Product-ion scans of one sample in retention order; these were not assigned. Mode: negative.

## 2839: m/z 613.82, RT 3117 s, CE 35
465.97,999;
581.24,935;
595.85,810;
577.11,651;
567.28,604;
596.45,550;
586.84,528;
567.91,429;
518.47,376;
415.21,375;
570.22,337;
614.01,306;
572.61,280;
494.88,268;
443.00,223;
576.30,207;
554.59,187;
427.24,169

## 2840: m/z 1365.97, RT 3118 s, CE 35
1347.29,999;
1325.98,297;
1222.01,295

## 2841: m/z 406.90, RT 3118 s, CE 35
311.04,999;
388.98,572;
292.99,170;
361.29,129;
398.08,120;
407.16,91;
311.80,48;
307.05,35;
363.15,33

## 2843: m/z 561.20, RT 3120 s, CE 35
543.05,999;
538.83,980;
543.98,842;
515.09,803;
551.74,521;
525.18,440;
515.99,345;
465.16,246;
415.53,245;
523.08,237;
503.05,143;
518.71,128;
517.04,120;
385.22,98;
209.29,93;
417.07,86;
343.01,69;
530.92,62

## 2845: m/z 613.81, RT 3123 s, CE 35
594.26,999;
566.99,989;
536.88,757;
604.35,508;
517.55,478;
569.56,406;
555.19,372;
532.16,369;
582.49,314;
551.46,309;
568.07,301;
595.24,299;
596.10,242;
557.83,190;
549.98,189;
570.58,177;
515.02,176;
528.87,176

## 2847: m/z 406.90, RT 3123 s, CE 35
310.91,999;
389.07,295;
292.88,192;
360.47,102;
312.03,50;
363.20,38;
397.44,37;
370.04,33;
285.25,32

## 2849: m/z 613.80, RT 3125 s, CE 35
567.19,999;
539.44,719;
595.27,638;
567.93,602;
554.27,574;
605.93,467;
604.84,302;
569.01,295;
577.68,241;
483.14,231;
361.30,215;
523.04,210;
590.33,208;
586.21,201;
418.78,190;
448.15,182;
604.19,170;
541.45,144

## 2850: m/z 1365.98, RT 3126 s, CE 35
1316.90,999;
1309.75,694;
1205.93,665

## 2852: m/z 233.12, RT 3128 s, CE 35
215.18,999;
188.99,77;
155.16,35

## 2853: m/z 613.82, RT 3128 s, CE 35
595.75,999;
567.20,379;
578.17,321;
551.08,298;
545.73,286;
573.21,268;
568.06,256;
518.51,245;
596.89,235;
557.09,209;
525.33,197;
485.24,178;
568.83,173;
535.32,153;
522.96,149;
511.17,142;
605.02,137;
613.84,127

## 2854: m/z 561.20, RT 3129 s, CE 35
543.10,999;
552.73,982;
542.35,576;
502.14,508;
515.33,476;
519.64,408;
299.18,375;
493.19,327;
487.25,294;
335.09,270;
455.20,227;
525.94,212;
544.15,197;
536.00,182;
389.15,115;
285.18,114;
527.72,110;
422.90,102

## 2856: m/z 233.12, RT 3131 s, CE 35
215.13,999

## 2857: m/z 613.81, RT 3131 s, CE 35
604.42,999;
595.50,625;
550.16,270;
591.04,240;
497.30,192;
582.19,172;
522.23,147;
568.05,141;
525.27,139;
464.41,121;
457.04,116;
527.16,109;
581.17,96;
569.97,90;
554.22,67;
544.72,66;
546.20,63;
521.21,63

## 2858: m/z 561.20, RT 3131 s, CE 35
514.98,999;
519.90,577;
514.17,543;
501.05,495;
551.46,468;
414.92,423;
542.78,421;
515.96,400;
469.09,378;
505.18,333;
492.80,217;
473.55,196;
543.79,159;
387.38,146;
305.47,139;
214.88,114;
476.48,94;
465.36,94

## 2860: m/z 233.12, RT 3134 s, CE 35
215.17,999

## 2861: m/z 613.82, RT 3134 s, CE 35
567.11,999;
595.26,834;
545.32,552;
517.15,480;
396.30,470;
570.88,400;
567.92,386;
464.10,326;
582.86,293;
525.07,264;
509.90,263;
546.01,251;
535.32,247;
413.17,211;
503.41,200;
549.99,189;
468.37,183;
556.17,176

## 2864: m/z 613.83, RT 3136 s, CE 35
584.94,999;
567.89,637;
595.85,620;
583.39,537;
517.55,476;
438.27,417;
499.50,406;
441.30,395;
545.82,370;
577.23,344;
585.79,329;
569.94,300;
568.96,290;
274.98,280;
523.90,259;
566.99,240;
284.87,227;
594.94,186

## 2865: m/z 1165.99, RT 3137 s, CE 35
1006.03,999;
806.32,105

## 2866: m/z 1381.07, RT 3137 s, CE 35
372.14,999

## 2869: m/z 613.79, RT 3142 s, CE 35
567.26,999;
569.16,676;
596.67,564;
543.14,538;
587.69,369;
280.92,320;
441.33,315;
524.13,262;
520.95,229;
483.89,220;
557.98,204;
598.58,189;
549.86,175;
561.28,166;
595.81,163;
577.77,162;
466.50,143;
467.15,114

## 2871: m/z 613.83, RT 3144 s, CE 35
567.12,999;
597.01,967;
591.42,946;
567.89,912;
595.86,909;
595.16,870;
518.10,733;
532.18,551;
587.84,470;
482.20,470;
358.17,420;
568.78,382;
569.68,320;
539.18,295;
477.91,287;
374.95,287;
499.73,280;
468.00,273

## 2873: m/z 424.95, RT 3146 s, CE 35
379.25,999;
406.44,977;
407.34,817;
415.72,640;
380.35,600;
330.89,495;
389.20,395;
381.29,381;
365.29,322;
416.37,301;
408.90,299;
363.25,291;
357.03,249;
329.22,215;
263.10,211;
182.99,211;
342.68,204;
362.50,185

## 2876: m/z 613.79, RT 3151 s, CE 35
567.39,999;
491.09,901;
566.34,660;
481.05,446;
596.04,391;
605.40,377;
558.95,348;
568.14,341;
524.18,301;
575.37,298;
545.09,296;
459.95,295;
578.36,278;
577.39,236;
542.42,230;
357.02,220;
581.66,187;
517.03,184

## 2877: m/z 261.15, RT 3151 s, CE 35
243.13,999;
214.96,34

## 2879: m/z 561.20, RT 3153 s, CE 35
542.80,999;
487.80,930;
514.88,808;
504.08,678;
543.56,644;
505.06,321;
502.73,314;
496.78,257;
429.32,244;
481.12,230;
465.90,229;
541.04,213;
515.81,208;
517.31,171;
430.83,156;
437.88,136;
287.12,135;
493.26,118

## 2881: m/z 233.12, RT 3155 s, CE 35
215.07,999;
217.11,41

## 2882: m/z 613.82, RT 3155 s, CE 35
539.99,999;
595.49,934;
546.30,597;
567.67,560;
594.11,502;
545.25,456;
477.02,407;
570.25,362;
510.45,310;
568.31,288;
569.15,270;
259.35,188;
477.99,186;
517.90,170;
291.08,166;
566.85,165;
576.22,149;
465.28,147

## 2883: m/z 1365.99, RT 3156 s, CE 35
1337.20,999

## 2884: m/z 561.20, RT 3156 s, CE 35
543.08,999;
501.24,376;
341.36,355;
499.08,337;
539.68,337;
515.16,325;
486.54,318;
552.59,295;
551.56,289;
476.71,269;
464.96,250;
516.83,240;
247.29,213;
388.84,188;
492.78,170;
262.89,166;
171.27,165;
398.50,160

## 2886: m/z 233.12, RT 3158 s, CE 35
215.09,999;
217.12,35

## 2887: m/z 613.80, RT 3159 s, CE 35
595.18,999;
544.88,243;
604.45,228;
568.14,221;
595.96,199;
596.77,188;
570.29,164;
512.99,150;
598.77,142;
414.07,138;
353.07,126;
469.04,123;
569.10,111;
541.41,98;
559.96,96;
567.22,92;
538.78,89;
455.26,88

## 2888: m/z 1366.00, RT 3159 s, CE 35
1324.38,999;
1006.00,599;
1221.55,454

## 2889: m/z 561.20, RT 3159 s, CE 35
542.84,999;
515.16,791;
544.74,779;
542.13,668;
530.84,620;
516.50,270;
465.58,267;
537.45,262;
425.37,219;
529.48,182;
470.92,180;
552.14,174;
543.55,172;
498.04,131;
304.10,90;
314.01,73;
503.82,65;
277.21,62

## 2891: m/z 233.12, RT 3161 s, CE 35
215.06,999;
217.16,32

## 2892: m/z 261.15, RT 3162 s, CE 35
243.13,999;
217.09,58;
214.83,55

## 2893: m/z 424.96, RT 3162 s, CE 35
406.63,999;
379.29,752;
381.09,627;
416.56,366;
407.36,355;
256.28,329;
410.24,320;
388.51,313;
283.44,262;
380.28,256;
357.10,235;
277.19,220;
415.90,214;
363.03,205;
198.85,195;
371.19,163;
389.45,147;
285.02,123

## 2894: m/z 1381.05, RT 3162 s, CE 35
1347.69,999

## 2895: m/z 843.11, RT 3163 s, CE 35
787.82,999;
827.49,599;
801.21,586;
404.19,413;
760.06,321;
821.82,272;
808.45,252;
660.41,206;
726.54,173;
757.74,166;
805.14,103;
813.07,84;
719.49,76

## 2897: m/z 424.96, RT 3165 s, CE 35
407.11,999;
380.91,647;
378.97,331;
226.02,221;
394.55,187;
336.36,145;
368.85,141;
353.13,140;
275.15,137;
378.20,129;
339.04,112;
384.01,109;
360.93,101;
341.00,100;
365.13,100;
285.01,86;
385.37,81;
151.89,81

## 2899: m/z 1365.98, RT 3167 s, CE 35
1347.95,999

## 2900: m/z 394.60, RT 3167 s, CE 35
348.23,999;
376.94,755;
372.31,518;
375.06,300;
349.10,266;
236.94,238;
339.87,237;
351.02,213;
350.00,196;
297.08,194;
358.12,172;
133.92,167;
376.20,167;
234.18,162;
211.20,152;
364.09,138;
278.11,120;
312.34,114

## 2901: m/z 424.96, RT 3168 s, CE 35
406.40,999;
363.21,734;
407.24,639;
380.43,546;
379.04,545;
405.34,307;
374.18,263;
351.12,191;
329.15,150;
371.53,137;
265.37,127;
349.53,123;
365.25,116;
344.36,107;
277.18,97;
386.28,86;
275.38,85;
389.63,75

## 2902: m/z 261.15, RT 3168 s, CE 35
243.20,999;
214.90,36;
217.15,35

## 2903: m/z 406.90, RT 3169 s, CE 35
311.01,999;
388.92,448;
361.26,226;
293.00,168;
389.56,78;
332.12,65;
333.11,65;
277.23,61;
294.06,56;
258.96,47;
363.21,47;
375.66,43;
312.33,40;
360.02,39;
304.21,33

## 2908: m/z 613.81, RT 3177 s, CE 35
567.97,999;
601.40,686;
567.10,433;
253.15,274;
486.47,258;
506.19,237;
554.60,232;
555.51,231;
549.63,181;
449.47,168;
379.51,167;
603.01,166;
477.37,154;
596.42,150;
522.42,132;
295.06,126;
577.38,113;
538.56,103

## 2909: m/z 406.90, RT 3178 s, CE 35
310.92,999;
388.92,377;
360.83,197;
292.85,125;
361.56,108;
344.13,69;
363.04,69;
371.15,54;
387.93,45;
261.08,43;
258.94,43;
203.82,36;
406.92,36

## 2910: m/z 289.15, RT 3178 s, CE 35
271.19,999;
253.16,165;
227.04,48

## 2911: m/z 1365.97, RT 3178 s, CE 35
1347.56,999;
1206.09,915;
1348.27,720;
1309.81,405

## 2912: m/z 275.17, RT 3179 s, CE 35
257.27,999;
230.96,67

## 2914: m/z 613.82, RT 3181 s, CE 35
595.97,999;
569.07,639;
603.29,487;
594.78,466;
578.42,328;
310.95,261;
604.33,246;
598.96,240;
596.89,238;
613.92,212;
581.48,183;
568.08,173;
554.35,167;
572.38,167;
531.92,158;
523.80,134;
517.91,129;
550.97,112

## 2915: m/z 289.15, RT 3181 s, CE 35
271.17,999;
253.19,175;
245.04,44;
227.30,36

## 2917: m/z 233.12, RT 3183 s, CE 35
215.17,999

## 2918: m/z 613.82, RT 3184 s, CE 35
568.19,999;
567.14,970;
586.96,349;
593.17,331;
584.94,309;
595.33,309;
596.18,207;
463.24,196;
577.27,178;
530.98,159;
382.07,156;
517.18,136;
464.90,123;
597.48,117;
461.25,114;
550.44,113;
470.91,111;
613.76,91

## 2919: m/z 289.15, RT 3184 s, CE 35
271.17,999;
253.26,112;
227.17,51

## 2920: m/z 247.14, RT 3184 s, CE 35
229.22,999

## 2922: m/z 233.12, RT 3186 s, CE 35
215.10,999

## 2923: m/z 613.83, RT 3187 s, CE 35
595.81,999;
594.91,488;
569.76,395;
576.91,321;
566.94,266;
604.37,238;
545.02,203;
541.59,133;
596.72,131;
517.18,129;
359.20,112;
539.92,104;
529.54,104;
495.13,96;
375.06,84;
361.21,80;
597.96,65;
567.58,60

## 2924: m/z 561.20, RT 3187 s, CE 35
543.26,999;
517.53,466;
542.24,449;
533.18,412;
555.21,281;
464.89,162;
516.76,160;
515.29,153;
459.77,143;
498.13,136;
254.83,126;
407.19,123;
544.11,117;
501.48,103;
506.12,103;
423.69,87;
469.34,81;
461.28,76

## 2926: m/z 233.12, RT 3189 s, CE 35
215.10,999

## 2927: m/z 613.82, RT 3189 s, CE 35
524.21,999;
595.30,968;
569.27,495;
596.54,433;
613.89,372;
604.55,358;
522.33,293;
570.41,251;
579.88,212;
551.91,210;
381.35,152;
334.42,134;
370.20,126;
545.14,113;
517.87,105;
455.96,96;
549.45,91;
469.41,84

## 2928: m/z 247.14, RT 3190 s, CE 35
229.17,999;
231.18,33

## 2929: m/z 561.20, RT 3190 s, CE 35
543.16,999;
514.94,402;
542.15,175;
487.05,162;
525.17,116;
470.66,106;
253.16,104;
551.56,94;
301.10,73;
529.69,71;
452.86,63;
531.53,62;
507.18,57;
447.06,55;
414.62,55;
450.87,52;
532.40,50;
233.44,49

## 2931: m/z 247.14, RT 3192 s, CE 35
229.18,999

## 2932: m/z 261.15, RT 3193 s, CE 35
243.17,999;
214.91,68;
245.14,38

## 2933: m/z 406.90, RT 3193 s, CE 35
310.98,999;
388.99,360;
360.07,175;
361.09,150;
293.00,148;
342.31,47;
370.33,40;
261.26,31;
345.23,31

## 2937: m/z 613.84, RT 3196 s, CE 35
567.33,999;
595.44,689;
568.97,603;
582.78,580;
425.46,507;
604.54,501;
593.19,493;
528.07,463;
570.29,381;
481.19,311;
545.24,302;
317.01,241;
557.09,239;
487.30,230;
516.91,207;
490.64,203;
540.89,179;
335.94,146

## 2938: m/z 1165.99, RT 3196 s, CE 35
1006.10,999;
776.14,407;
1164.28,329;
1118.51,316;
1166.30,194;
1109.47,163;
1107.31,86;
1103.32,77

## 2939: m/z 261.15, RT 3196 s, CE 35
243.16,999;
217.05,65;
245.24,35;
214.92,34

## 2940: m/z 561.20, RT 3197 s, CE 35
542.90,999;
514.70,936;
537.93,582;
552.81,492;
487.48,415;
533.10,355;
499.69,353;
515.34,350;
524.77,310;
530.89,287;
377.16,283;
526.15,264;
449.53,262;
496.80,261;
465.21,246;
497.56,234;
543.53,219;
459.04,208

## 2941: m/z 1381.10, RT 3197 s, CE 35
1344.87,999

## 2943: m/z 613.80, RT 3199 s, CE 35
584.12,999;
568.09,628;
545.54,545;
569.44,445;
610.94,271;
566.65,231;
579.01,228;
207.18,226;
488.49,182;
254.85,159;
530.67,146;
518.09,144;
441.01,135;
299.04,135;
496.12,135;
594.83,130;
411.10,128;
553.03,98

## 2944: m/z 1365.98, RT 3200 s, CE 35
1217.64,999;
1313.48,272;
1205.68,254

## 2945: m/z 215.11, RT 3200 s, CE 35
199.16,999;
197.11,669;
171.10,648;
154.93,239;
74.85,196;
198.55,179;
169.09,157;
92.96,95;
187.15,92;
76.74,50;
137.15,35;
156.23,31

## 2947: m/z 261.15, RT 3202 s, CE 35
243.07,999;
217.12,33

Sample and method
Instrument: LTQ-FT (Thermo Fisher Scientific)
Sample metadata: blank injection
Project: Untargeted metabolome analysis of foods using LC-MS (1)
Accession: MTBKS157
